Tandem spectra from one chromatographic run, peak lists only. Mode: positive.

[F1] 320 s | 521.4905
(519.6934,24.62) (519.3301,75.68) (518.5742,26.42) (517.0071,22.52) (516.3244,34.23) (508.0089,24.93) (507.4923,100.00) (503.5981,33.33) (498.9889,32.42) (498.4947,38.75) (485.6517,42.65) (443.2119,27.93) (442.9914,24.93) (433.9571,22.83) (429.0961,32.74) (411.9523,29.42) (404.8215,23.72) (399.3520,38.75) (397.8049,30.64) (351.3630,26.42) (328.0523,31.84) (319.2157,25.54) (310.8934,30.03) (289.1797,25.22) (271.1476,23.12) (254.9741,27.64) (249.0831,29.13) (247.0967,22.83) (227.1662,24.33) (200.1129,31.54) (191.1285,34.84) (167.0243,21.92) (161.1108,28.54) (133.0632,26.42) (122.0559,27.32) (103.0775,24.62)

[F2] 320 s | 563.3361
(561.3274,93.45) (561.2844,57.25) (530.3074,67.42) (522.2844,73.91) (518.7888,55.07) (511.2849,56.52) (491.2899,55.07) (490.3171,71.72) (489.8457,60.86) (476.9346,52.88) (450.8177,82.58) (448.3004,72.45) (438.1807,57.25) (432.3630,59.41) (428.0887,70.27) (427.2301,52.88) (396.8658,70.27) (396.0609,71.72) (381.3372,67.42) (369.3690,86.23) (355.2341,63.77) (304.1839,60.86) (301.9165,60.13) (299.0824,69.54) (289.1361,52.88) (258.1346,100.00) (250.9450,76.82) (238.1410,82.58) (219.0659,53.61) (199.0981,52.88) (159.1083,73.18) (117.0938,76.82) (104.1029,65.96) (103.0721,76.82) (89.0577,65.23) (88.0457,59.41)

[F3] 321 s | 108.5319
(99.5285,23.40) (98.5106,100.00) (90.5256,39.31) (88.0211,29.20)

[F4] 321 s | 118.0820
(100.0243,100.00) (87.4219,17.59)

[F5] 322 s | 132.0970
(99.5270,75.39) (90.5244,89.99) (88.1758,14.62) (86.0934,100.00)

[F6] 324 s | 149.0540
(105.0319,100.00)

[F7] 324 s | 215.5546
(203.9423,17.74) (197.0445,17.74) (197.0100,5.02) (195.2464,3.14) (195.0686,18.05) (195.0460,17.42) (180.0742,10.52) (176.0388,11.46) (162.9795,14.28) (160.9833,16.64) (132.8930,13.50) (105.0337,100.00) (86.0671,15.08) (81.0329,13.66)

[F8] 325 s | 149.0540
(130.9846,16.51) (120.0317,4.07) (110.0830,3.85) (105.0335,100.00)

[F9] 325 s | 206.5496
(204.0533,20.47) (197.0103,28.78) (195.0548,25.56) (180.0148,10.55) (178.9959,8.56) (177.1053,13.15) (170.9609,11.41) (164.9797,2.36) (160.9727,8.06) (132.8970,11.16) (106.0362,9.31) (105.0334,100.00)

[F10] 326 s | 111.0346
(100.0302,25.76) (91.0293,26.34) (88.0200,100.00) (79.0149,54.49)

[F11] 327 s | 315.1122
(313.1736,20.00) (288.1729,19.24) (279.0980,10.13) (273.2023,20.00) (271.1567,12.66) (255.1446,20.25) (230.1437,18.48) (223.0621,18.98) (216.0725,20.76) (189.0409,30.13) (174.9993,22.79) (149.0604,100.00) (149.0395,27.10) (144.9268,15.19) (105.0322,14.94)

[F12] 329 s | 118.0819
(102.9690,100.00)

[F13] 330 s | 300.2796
(283.2751,8.15) (283.1163,8.90) (282.2780,100.00) (282.0909,6.54) (269.0221,13.07) (264.2712,7.07) (263.0848,19.19) (260.9122,14.04) (253.2662,9.33) (252.2661,9.64) (247.0803,10.83) (245.0652,5.47) (223.0206,9.00) (212.8758,8.25) (125.0956,7.93)

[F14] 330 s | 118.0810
(118.0857,100.00) (118.0279,10.09)

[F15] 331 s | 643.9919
(627.3023,68.60) (626.7871,55.38) (611.0712,78.49) (606.8668,63.66) (581.0665,92.58) (558.9391,77.69) (545.3170,100.00) (543.7097,60.32) (541.3609,71.08) (518.7846,52.90) (509.3112,89.25) (490.7964,74.35) (487.8013,65.27) (486.2986,52.07) (454.2572,73.55) (450.2341,77.69) (439.2427,96.72) (430.7927,74.35) (427.2356,63.66) (415.2751,69.41) (413.4002,84.30) (411.8645,71.08) (364.9798,56.21) (316.0166,61.99) (293.1596,67.74) (233.0669,82.63) (203.1307,97.53) (197.1174,69.41) (188.9207,53.71) (187.1436,67.74) (177.1179,61.18) (125.0960,57.85) (117.0866,64.46) (95.0854,63.66) (89.0625,73.55) (87.0388,80.16)

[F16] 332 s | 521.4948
(519.3196,37.11) (519.2373,16.64) (517.0154,16.43) (511.0349,28.39) (510.0229,16.64) (507.9834,16.03) (507.4944,100.00) (502.0946,22.31) (501.8178,30.42) (498.4896,87.65) (491.7966,17.44) (489.5170,20.48) (461.7983,20.29) (451.4896,32.25) (420.8474,16.22) (397.1264,17.65) (393.1258,19.87) (371.8784,24.13) (360.2728,52.34) (345.3236,19.47) (344.1393,16.83) (339.8669,19.68) (329.2078,21.50) (327.1997,17.04) (323.7168,16.03) (304.1244,20.48) (261.1808,17.24) (233.1400,16.22) (207.1382,17.85) (205.1452,18.46) (205.1170,17.85) (143.0955,23.94) (133.0856,34.08) (130.1563,17.44) (111.0714,29.20) (80.0556,26.78)

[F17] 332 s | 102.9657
(88.0211,100.00) (84.9662,14.26)

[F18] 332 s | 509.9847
(507.9908,56.54) (507.4980,100.00) (507.3022,28.27) (507.2556,27.42) (498.9915,41.77) (489.7289,35.01) (486.4915,51.07) (460.9894,42.63) (459.4514,29.13) (457.8008,27.86) (454.9308,40.50) (442.4786,30.37) (439.3773,29.13) (437.3020,27.42) (433.9398,36.72) (407.8620,28.69) (403.2224,30.37) (391.3137,37.55) (386.4780,52.34) (365.1573,27.00) (362.2472,40.09) (347.1699,30.37) (327.1996,37.13) (309.1908,32.06) (277.1270,34.18) (277.0971,32.50) (257.0714,31.64) (209.1095,31.23) (203.0361,48.95) (191.1343,37.13) (181.0587,40.50) (161.1127,39.67) (155.1363,36.72) (133.0907,37.96) (121.0687,42.19) (112.0719,37.55)

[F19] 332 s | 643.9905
(641.3371,58.05) (641.0186,38.57) (640.3042,28.40) (625.4304,41.53) (624.9871,27.13) (624.3134,30.53) (613.7724,32.63) (597.2074,43.66) (570.3782,29.67) (543.1998,25.44) (538.3151,28.82) (535.2659,28.82) (501.3026,32.21) (475.6733,32.21) (471.2087,30.53) (453.3231,27.13) (434.2559,24.17) (432.9054,31.80) (426.8256,36.86) (419.8351,32.21) (365.1495,47.04) (362.0616,27.13) (334.9827,44.08) (333.1406,42.83) (331.1576,28.40) (307.1513,31.36) (292.0709,39.85) (283.1498,31.36) (279.0134,28.40) (267.1670,100.00) (265.1517,25.00) (245.1412,24.58) (228.2011,27.98) (181.1291,40.26) (121.0948,27.98) (90.0609,39.85)

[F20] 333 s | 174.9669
(156.9700,83.74) (143.0302,100.00) (138.1010,89.70) (114.9684,16.23)

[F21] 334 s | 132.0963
(113.9633,100.00) (90.9470,61.42) (86.0934,47.86)

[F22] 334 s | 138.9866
(122.0186,19.07) (120.9817,100.00) (102.9695,99.66) (84.9590,32.28) (76.0445,3.21)

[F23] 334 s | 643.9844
(642.4549,61.33) (641.3764,77.99) (635.2870,72.69) (634.7656,58.01) (623.3339,100.00) (612.3611,57.36) (610.4388,65.33) (597.2621,66.02) (595.1888,54.00) (569.5424,64.68) (548.7731,58.66) (501.2487,68.69) (495.3038,54.69) (476.4931,68.69) (471.2606,66.67) (469.1569,56.03) (429.9901,54.00) (418.0252,64.00) (415.2375,50.69) (400.8226,59.99) (387.8244,56.67) (357.2122,59.99) (307.1692,50.69) (306.8708,55.34) (279.1068,48.67) (255.2228,63.35) (255.0973,53.36) (251.1584,61.33) (241.1396,64.68) (225.0374,64.68) (221.1350,82.69) (191.1176,56.03) (163.0287,54.69) (159.0649,55.34) (137.0988,66.67) (89.0559,68.00)

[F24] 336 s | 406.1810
(404.2733,19.00) (404.2543,17.53) (389.1910,35.28) (388.8944,32.15) (388.8535,20.67) (388.1861,100.00) (386.8711,13.78) (385.1714,16.49) (370.8849,23.17) (364.0574,17.53) (362.1812,20.67) (358.8656,25.48) (350.8918,29.24) (334.8704,12.11) (332.8589,15.03) (324.2099,18.37) (313.1270,14.83) (312.2267,11.27) (298.1996,9.60) (294.3235,22.54) (291.2350,10.86) (288.8872,27.76) (285.0977,14.62) (284.0883,21.72) (282.8593,14.62) (278.0350,15.66) (269.2629,11.70) (268.0118,12.32) (260.1660,16.91) (252.0795,21.92) (245.0765,14.83) (222.9021,13.57) (186.0047,16.28) (123.1153,11.27) (101.0583,18.58) (97.1025,16.49)

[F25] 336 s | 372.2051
(366.1790,16.06) (365.0417,16.25) (361.0446,3.63) (356.2639,12.81) (355.1395,8.22) (345.9128,20.46) (308.8992,12.62) (303.1905,13.20) (291.2870,11.28) (272.8876,14.53) (255.2236,15.10) (174.1651,3.44) (163.0358,15.87) (162.1497,2.87) (162.0194,100.00) (146.0768,6.31) (138.1357,17.40) (112.8807,15.30)

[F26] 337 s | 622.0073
(620.3266,42.56) (620.0097,39.50) (619.3746,62.07) (610.2813,47.19) (596.7406,52.33) (591.3536,41.05) (558.0199,100.00) (554.7834,40.51) (494.0125,51.80) (488.8238,48.20) (477.9915,97.48) (451.1980,53.34) (448.3017,41.55) (428.1812,48.74) (425.2181,43.10) (415.9650,47.19) (413.9712,68.73) (395.9693,76.92) (393.9757,45.65) (389.8506,54.38) (333.9433,45.15) (331.9448,79.00) (304.2322,41.05) (301.1183,44.61) (291.9349,40.01) (269.9359,89.22) (248.9175,83.61) (245.9353,47.70) (229.9154,61.54) (227.9289,42.06) (226.0742,42.56) (177.1100,41.05) (175.1008,56.94) (133.0862,50.25) (103.0791,59.49) (75.0432,46.15)

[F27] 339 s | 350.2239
(336.9078,19.12) (333.2043,5.92) (330.9981,13.02) (327.1188,12.18) (318.1070,6.77) (311.1772,10.66) (299.7806,2.54) (295.8848,12.52) (254.8705,16.42) (251.0932,11.17) (235.2267,3.05) (220.0703,17.26) (216.8995,16.25) (212.2024,14.89) (141.0398,13.37) (140.0367,100.00)

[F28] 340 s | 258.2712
(249.1331,70.85) (243.0996,77.08) (241.1461,78.10) (239.0528,66.65) (223.2193,61.44) (183.0904,75.00) (172.9549,100.00)

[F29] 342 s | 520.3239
(518.3958,10.23) (518.2836,16.65) (517.4249,12.14) (517.3839,12.31) (512.2969,13.00) (508.0085,14.57) (507.4959,78.01) (499.0065,13.87) (498.4928,11.09) (479.8130,12.83) (471.3143,16.99) (464.2452,15.95) (456.9593,23.40) (435.8296,12.83) (396.4845,11.97) (395.4798,14.57) (394.8344,11.79) (384.1908,12.66) (344.0430,17.51) (337.2790,10.05) (333.1974,11.09) (324.8929,9.19) (311.9703,15.95) (311.1220,14.57) (300.0146,13.35) (299.2192,10.05) (250.1409,15.60) (233.1109,9.36) (229.9209,11.97) (219.1365,14.57) (214.0925,11.09) (184.0721,100.00) (177.1142,13.00) (124.9977,14.57) (107.0820,12.66) (104.1059,29.31)

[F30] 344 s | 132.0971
(113.9605,46.85) (86.0957,100.00)

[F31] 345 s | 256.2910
(237.2208,56.98) (213.1387,88.18) (163.1470,80.65) (153.0219,100.00) (121.0006,82.79) (107.0947,66.65) (95.0925,65.58) (76.0110,19.35)

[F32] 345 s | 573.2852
(573.2910,7.15) (571.4056,8.27) (571.0529,7.15) (562.0720,4.56) (556.3002,5.29) (555.3627,4.11) (555.2945,12.21) (537.2886,6.64) (490.0979,4.22) (470.0527,4.67) (461.2829,4.67) (450.2297,5.80) (449.3098,5.07) (435.0709,4.56) (402.2954,5.07) (402.2166,4.22) (394.2460,4.50) (363.2043,4.50) (347.2108,4.45) (343.1986,4.05) (335.0783,8.22) (335.0308,4.73) (315.2679,4.61) (314.3413,5.97) (314.2766,17.27) (313.2729,100.00) (312.3273,4.45) (291.1676,4.78) (277.8744,6.19) (274.9168,4.11) (257.2500,3.99) (223.9928,6.47) (220.9241,6.25) (177.1110,4.05) (173.0163,6.47) (155.0103,10.92)

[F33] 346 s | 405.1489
(403.2861,41.49) (396.8529,22.64) (395.1901,24.05) (389.1822,43.86) (389.1523,22.64) (388.9062,28.77) (388.8727,41.02) (388.1580,25.00) (387.1446,87.72) (372.8847,31.60) (372.8034,29.23) (369.2000,41.49) (369.1382,84.40) (368.2756,37.72) (367.1488,41.49) (351.2370,35.84) (350.1638,47.65) (347.1805,41.02) (345.1520,43.86) (332.8463,27.35) (323.3234,29.72) (316.8531,32.54) (306.0983,24.05) (305.1816,45.74) (279.0031,24.05) (277.0015,100.00) (270.2469,27.81) (258.9899,48.58) (240.9831,22.16) (227.1223,48.58) (227.0511,25.93) (222.9639,31.60) (199.0315,30.19) (176.1181,37.26) (159.9158,32.07) (83.0434,28.30)

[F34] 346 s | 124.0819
(124.0850,100.00) (124.0364,13.76) (123.0079,20.64)

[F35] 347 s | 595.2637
(593.3607,84.03) (578.2884,44.43) (562.5780,45.82) (503.1537,44.43) (501.0821,50.69) (491.2801,56.95) (487.9821,71.51) (453.2362,43.05) (437.3468,72.89) (433.2346,45.82) (415.2262,84.03) (406.4569,69.43) (376.1432,43.05) (375.1113,59.03) (368.1849,56.95) (367.1731,47.20) (357.8674,72.89) (357.1487,46.51) (353.2650,45.82) (349.1797,42.36) (349.1261,66.67) (333.1438,52.08) (302.1428,81.26) (301.9142,61.79) (293.2135,68.05) (291.1378,70.82) (283.0216,100.00) (271.0823,49.31) (267.0837,41.67) (265.1363,56.26) (251.0922,52.08) (247.1400,56.26) (176.9907,50.69) (147.1009,52.77) (133.0843,58.33) (131.1062,56.95)

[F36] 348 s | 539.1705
(537.3359,34.04) (525.4781,48.63) (524.1154,39.45) (516.4919,77.28) (508.0035,25.93) (507.5022,100.00) (503.3226,30.79) (498.9854,51.32) (498.4988,28.10) (487.3352,43.21) (480.2820,63.74) (476.3746,29.18) (469.1577,30.79) (459.6501,59.44) (457.3260,30.79) (456.1807,33.51) (421.8259,52.94) (405.7829,30.26) (385.1577,28.64) (352.1972,28.64) (351.2167,49.71) (341.2757,27.01) (328.3805,39.98) (325.2701,35.66) (291.1535,29.72) (289.8048,67.01) (287.1305,34.04) (286.2301,44.87) (251.1768,37.83) (235.1806,36.73) (211.0664,47.02) (189.0376,35.66) (179.1308,31.33) (165.1272,32.43) (133.9700,29.18) (133.0921,41.06)

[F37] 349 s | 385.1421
(377.0858,9.49) (371.8753,14.40) (369.9685,11.42) (368.3187,9.31) (368.2511,11.95) (368.1475,59.57) (367.3190,12.12) (367.1468,100.00) (359.3006,12.82) (349.1340,53.42) (343.1999,8.43) (339.4171,10.19) (338.3862,13.70) (331.8624,18.10) (331.2081,9.66) (320.9611,14.05) (308.1889,9.84) (306.2061,17.04) (305.1973,34.79) (303.1913,11.42) (303.1671,15.99) (297.8661,11.42) (287.1873,77.16) (279.1770,22.84) (277.1674,18.63) (269.9221,14.23) (257.1455,13.88) (254.9456,17.57) (254.8967,15.99) (244.1544,11.95) (243.1451,8.08) (241.1441,13.88) (219.1599,16.69) (187.1471,10.19) (143.0112,10.54) (97.0625,12.30)

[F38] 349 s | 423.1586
(421.3314,9.89) (421.2982,7.35) (421.2174,7.53) (416.2324,5.26) (413.3056,4.99) (410.7655,6.26) (408.1482,6.17) (406.1854,6.26) (405.2348,5.54) (405.1608,100.00) (405.0191,5.44) (403.2298,7.81) (393.8783,7.44) (387.1465,16.88) (385.2621,4.99) (373.1823,5.35) (371.1445,5.17) (369.1357,9.44) (364.3317,7.89) (353.0407,9.89) (352.1391,8.17) (351.1268,17.70) (332.8530,6.26) (318.2764,9.17) (301.2583,9.34) (281.1431,8.62) (277.0010,10.98) (273.1355,5.54) (253.1059,5.17) (245.9846,4.54) (240.9781,5.44) (233.1519,5.99) (230.1630,10.16) (214.1133,10.61) (169.0938,5.81) (125.0922,8.98)

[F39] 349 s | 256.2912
(214.1319,45.91) (144.1762,100.00) (88.0791,62.22)

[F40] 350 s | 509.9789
(507.9922,38.94) (507.5040,100.00) (507.3023,32.69) (503.9603,33.64) (502.7708,49.05) (498.4799,46.63) (495.8502,33.18) (495.2324,27.39) (492.3653,31.74) (491.3830,46.14) (475.9821,50.00) (473.3198,27.39) (464.3496,29.81) (459.1586,47.12) (453.9825,31.25) (453.3466,38.45) (446.1130,28.86) (423.0809,34.13) (403.1992,34.62) (395.4865,41.36) (387.1449,27.88) (377.4662,55.76) (369.1538,28.37) (359.0103,51.46) (352.2200,27.88) (332.8472,40.87) (331.1537,43.26) (304.6999,53.37) (300.9034,32.20) (271.1730,33.18) (264.2146,38.45) (249.1260,44.70) (247.9292,28.37) (230.1307,32.20) (215.1408,33.18) (102.0865,41.82)

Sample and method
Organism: Homo sapiens
Instrument: maXis
Sample: clinical group: healthy; material: facial skin swab; method: C18 reverse phase, ESI positive, maXis; extract: ethanol-water 1:1
Title: Shiseido skin samples
Accession: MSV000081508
